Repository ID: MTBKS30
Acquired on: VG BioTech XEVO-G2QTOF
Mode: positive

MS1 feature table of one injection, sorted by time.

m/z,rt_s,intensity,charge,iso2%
312.124,192,3.2e2,-,-
484.206,193,4.7e2,-,-
710.215,193,3.3e2,-,-
312.120,193,3.3e2,-,-
148.059,193,3.2e2,-,-
707.186,193,5.6e2,-,-
641.168,193,6.7e2,-,-
111.020,193,4.9e2,-,-
127.075,193,4.4e2,-,-
709.185,193,5.1e2,-,-
202.951,193,3.8e2,-,-
128.954,194,4.0e2,-,-
141.959,194,3.7e2,-,-
475.181,194,3.5e2,-,-
710.189,194,3.3e2,-,-
641.180,194,3.8e2,-,-
158.003,194,4.6e2,-,-
110.020,194,6.3e2,-,-
225.149,194,6.2e2,-,-
387.202,195,3.2e2,-,-
420.196,195,4.0e2,-,-
474.168,195,3.7e2,-,-
354.093,195,3.6e2,-,-
200.128,195,5.8e2,-,-
420.189,195,4.8e2,-,-
210.147,196,3.5e2,-,-
420.187,196,6.5e2,-,-
128.951,196,5.3e2,-,-
441.116,196,8.8e2,1,-
517.135,196,4.5e2,-,-
353.090,196,5.0e2,-,-
202.951,196,3.5e2,-,-
169.977,197,4.7e2,-,-
154.991,197,3.3e2,-,-
517.133,197,3.7e2,-,-
325.140,197,8.3e2,-,-
127.076,197,3.8e2,-,-
182.986,197,3.5e2,-,-
294.121,197,5.0e2,-,-
504.183,198,3.6e2,1,-
707.184,198,5.1e2,-,-
515.121,198,4.0e2,-,-
353.086,198,3.6e2,-,-
302.122,198,3.4e2,-,-
405.167,198,6.6e2,-,-
478.652,198,6.1e2,-,-
165.054,198,3.4e2,-,-
294.114,198,4.2e2,-,-
461.136,198,3.8e2,-,-
206.079,198,3.3e2,-,-
147.044,198,5.5e2,-,-
479.151,198,3.4e2,-,-
140.071,198,3.4e2,-,-
707.200,198,3.2e2,-,-
294.120,199,4.6e2,-,-
424.180,199,3.4e2,-,-
158.004,199,4.2e2,-,-
182.080,199,5.6e2,-,-
405.173,199,5.5e2,-,-
112.018,199,3.5e2,-,-
193.090,199,5.2e2,-,-
393.062,199,3.3e2,-,-
423.176,199,6.7e2,-,-
186.957,199,4.0e2,-,-
709.202,200,5.8e2,-,-
111.020,200,4.4e2,-,-
746.177,200,4.7e2,1,-
128.950,200,5.9e2,-,-
182.083,200,3.7e2,-,-
395.076,200,3.3e2,-,-
208.071,200,3.9e2,-,-
158.002,200,3.7e2,-,-
130.966,200,6.2e2,-,-
474.173,200,8.2e2,-,-
171.992,201,4.0e2,-,-
475.174,202,4.0e2,-,-
175.149,202,4.6e2,-,-
707.181,202,5.3e2,-,-
207.138,202,3.2e2,-,-
492.187,202,3.3e2,-,-
517.139,202,4.1e2,-,-
709.197,202,7.5e2,-,-
762.103,203,7.6e2,1,-
470.148,203,4.7e2,2,-
408.015,203,6.4e2,-,-
110.023,203,3.9e2,-,-
270.006,203,3.3e2,-,-
377.077,203,3.5e2,-,-
709.208,203,7.0e2,-,-
398.156,203,4.2e2,-,-
1115.195,203,3.4e2,-,-
145.029,203,8.8e2,-,-
470.658,203,5.5e2,-,-
515.116,203,4.3e2,-,-
400.161,204,9.0e2,-,-
129.055,204,6.6e2,-,-
267.117,204,5.2e2,-,-
1117.201,204,3.8e2,-,-
450.045,204,3.5e2,-,-
559.610,204,7.6e2,-,-
761.095,204,7.3e2,-,-
371.118,204,5.0e2,-,-
111.044,204,4.1e2,-,-
200.126,204,3.9e2,-,-
195.029,204,3.5e2,-,-
394.061,204,7.3e2,-,-
1116.205,204,6.3e2,-,-
409.021,204,4.4e2,-,-
191.145,204,3.8e2,-,-
395.059,204,3.5e2,-,-
147.065,204,3.5e2,-,-
139.039,204,7.4e2,-,-
288.017,204,4.5e2,-,-
408.006,204,4.6e2,-,-
375.072,204,3.6e2,-,-
760.110,204,7.9e2,-,-
470.154,204,7.4e2,-,-
515.124,204,5.6e2,-,-
377.083,204,4.0e2,-,-
177.016,204,3.4e2,-,-
543.133,204,3.2e2,-,-
165.045,204,8.9e2,-,-
372.127,204,5.1e2,-,-
730.172,204,4.5e2,-,-
1114.191,204,3.9e2,-,-
400.156,205,6.7e2,-,-
145.027,205,6.6e2,-,-
1115.183,205,5.0e2,-,-
760.083,205,6.2e2,-,-
408.013,205,5.6e2,-,-
357.106,205,3.5e2,-,-
175.060,205,9.0e2,-,-
730.185,205,6.5e2,1,-
761.103,205,6.0e2,-,-
200.128,205,4.8e2,-,-
129.053,205,3.8e2,-,-
267.121,205,3.7e2,-,-
148.060,205,3.4e2,-,-
707.195,205,5.6e2,-,-
267.111,205,3.4e2,-,-
504.185,205,9.2e2,1,-
375.067,205,3.8e2,-,-
450.037,205,3.8e2,-,-
470.160,206,5.6e2,2,-
504.174,206,3.9e2,1,-
356.102,206,4.3e2,-,-
343.139,206,3.5e2,-,-
762.101,206,3.2e2,-,-
470.153,206,6.3e2,-,-
175.075,206,4.0e2,-,-
207.065,207,6.5e2,-,-
139.040,207,4.1e2,-,-
391.051,207,4.8e2,-,-
515.116,207,3.7e2,-,-
154.989,207,3.3e2,-,-
169.978,207,3.7e2,-,-
140.107,207,3.7e2,-,-
182.986,207,3.3e2,-,-
128.950,207,5.5e2,-,-
135.121,207,3.3e2,-,-
611.156,207,6.0e2,1,-
177.055,207,4.7e2,-,-
709.195,208,5.0e2,-,-
432.272,208,5.1e2,-,-
179.146,208,3.7e2,-,-
325.075,208,3.9e2,-,-
113.059,208,4.4e2,-,-
165.127,208,4.6e2,-,-
95.085,208,4.8e2,-,-
135.117,208,9.3e2,1,-
147.117,208,5.2e2,-,-
709.210,208,3.6e2,-,-
141.958,208,3.5e2,-,-
369.191,208,3.4e2,-,-
209.152,209,8.7e2,-,-
611.165,209,6.2e2,-,-
123.080,209,5.4e2,-,-
119.087,209,4.4e2,-,-
440.113,209,4.0e2,-,-
182.983,209,3.2e2,-,-
179.143,209,5.8e2,-,-
158.003,209,4.7e2,-,-
186.957,209,4.4e2,-,-
432.254,209,5.8e2,-,-
339.100,209,6.6e2,1,-
165.130,209,4.9e2,-,-
191.146,209,3.7e2,-,-
707.183,209,3.9e2,-,-
148.052,209,3.6e2,-,-
190.131,209,3.3e2,-,-
595.171,210,9.2e2,1,-
353.094,210,4.6e2,-,-
595.165,210,7.0e2,1,-
148.048,210,9.2e2,-,-
149.094,210,3.8e2,-,-
149.100,210,5.6e2,-,-
215.073,210,5.2e2,-,-
595.156,211,3.7e2,-,-
709.191,211,3.4e2,-,-
377.064,211,8.4e2,-,-
